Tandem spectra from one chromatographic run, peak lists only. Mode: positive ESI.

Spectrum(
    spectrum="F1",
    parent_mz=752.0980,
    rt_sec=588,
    peak_mz=[108.0888, 115.1118, 117.0902, 149.0416, 173.1547, 174.1571, 179.1778, 204.1511, 217.1840, 233.1710, 269.7085, 302.2058, 329.2492, 353.3473, 369.2563, 385.7923, 447.3013, 496.2591, 503.3841, 545.3883, 684.5125, 705.5012, 706.4789, 734.8681, 743.0588, 743.5635, 743.9559, 748.6586, 749.3940, 749.5832, 749.6294, 749.7423, 749.8973, 750.0870, 750.5773],
    intensity=[36, 55, 45, 31, 84, 38, 30, 34, 31, 100, 31, 52, 31, 34, 28, 33, 33, 38, 31, 36, 34, 36, 28, 34, 47, 34, 31, 42, 31, 59, 34, 31, 41, 34, 81]
)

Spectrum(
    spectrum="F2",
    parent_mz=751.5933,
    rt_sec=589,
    peak_mz=[99.0805, 108.0867, 115.0757, 115.1118, 117.0906, 173.1541, 175.1317, 233.1739, 284.8732, 295.2476, 311.3464, 322.1736, 353.2277, 365.7724, 371.2376, 457.3265, 505.3263, 516.3940, 714.0364, 717.4937, 729.9073, 743.5687, 744.0566, 746.5610, 747.0989, 747.3652, 748.0702, 748.6569, 749.0781, 749.1926, 749.5803],
    intensity=[22, 19, 21, 31, 26, 100, 28, 33, 19, 22, 20, 20, 21, 21, 23, 20, 20, 23, 21, 20, 20, 21, 26, 26, 41, 22, 36, 27, 32, 24, 37]
)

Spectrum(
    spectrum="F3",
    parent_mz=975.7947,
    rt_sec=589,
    peak_mz=[115.1134, 117.0885, 133.1039, 160.1438, 173.1511, 174.1496, 177.1371, 185.1399, 214.1592, 231.1971, 233.1728, 241.1993, 243.1775, 249.2074, 250.2064, 256.1568, 269.7198, 270.2225, 272.1981, 289.2082, 298.7365, 299.2407, 301.2147, 327.7557, 330.2384, 356.7804, 359.2541, 365.7914, 371.7895, 385.7962, 405.3166, 407.3014, 415.3156, 616.5556, 657.5018, 948.7095],
    intensity=[30, 31, 37, 30, 100, 37, 31, 37, 40, 45, 45, 40, 40, 36, 31, 28, 57, 37, 28, 36, 63, 42, 34, 63, 39, 40, 34, 39, 31, 36, 45, 28, 28, 34, 31, 37]
)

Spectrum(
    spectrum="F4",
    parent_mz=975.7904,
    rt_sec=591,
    peak_mz=[106.9469, 115.1087, 117.0919, 157.1118, 159.1393, 173.1523, 175.0874, 175.1340, 188.1360, 212.1799, 214.1566, 231.1951, 233.1785, 241.2008, 243.1748, 269.7148, 272.1994, 272.6982, 289.2433, 290.7321, 298.7413, 309.2421, 319.2474, 330.2386, 347.2797, 356.7906, 357.2790, 365.3017, 367.1317, 397.2917, 405.3189, 850.6267, 968.2225, 971.7183, 972.2156, 972.6855],
    intensity=[28, 77, 23, 27, 24, 64, 31, 42, 23, 27, 27, 100, 35, 25, 43, 23, 29, 28, 35, 39, 28, 23, 25, 23, 30, 33, 25, 24, 27, 30, 42, 27, 24, 34, 43, 30]
)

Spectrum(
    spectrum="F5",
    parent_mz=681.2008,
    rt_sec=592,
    peak_mz=[115.1108, 117.0898, 173.1519, 174.1579, 203.1519, 231.1939, 233.1735, 298.7400, 321.2608, 365.1288, 393.8076, 398.6595, 429.2756, 487.3425, 524.8635, 555.4399, 621.4180, 659.4662, 675.5067, 675.8389, 676.1771, 676.8490, 677.4981, 677.8331, 678.0209, 678.9971],
    intensity=[45, 61, 91, 21, 19, 32, 44, 42, 19, 37, 19, 20, 19, 23, 19, 21, 21, 18, 58, 91, 100, 26, 64, 44, 18, 26]
)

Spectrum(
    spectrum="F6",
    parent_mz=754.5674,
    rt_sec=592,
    peak_mz=[115.1134, 117.0908, 173.1535, 174.1537, 175.1349, 231.1939, 233.1790, 291.2116, 327.7526, 734.6958, 743.0528, 743.5656, 743.7175, 744.0599, 751.5745, 751.9855, 752.0737, 752.5747],
    intensity=[7, 19, 16, 4, 6, 14, 7, 5, 5, 4, 11, 7, 6, 4, 97, 8, 100, 68]
)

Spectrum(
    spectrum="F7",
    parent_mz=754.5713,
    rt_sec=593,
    peak_mz=[115.0771, 115.1118, 117.0896, 173.1516, 175.1329, 231.1943, 743.5550, 751.5723, 752.0730, 752.5749],
    intensity=[4, 9, 7, 16, 8, 7, 11, 100, 90, 56]
)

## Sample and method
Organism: Homo sapiens
Mass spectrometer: maXis
Material: skin swab
Data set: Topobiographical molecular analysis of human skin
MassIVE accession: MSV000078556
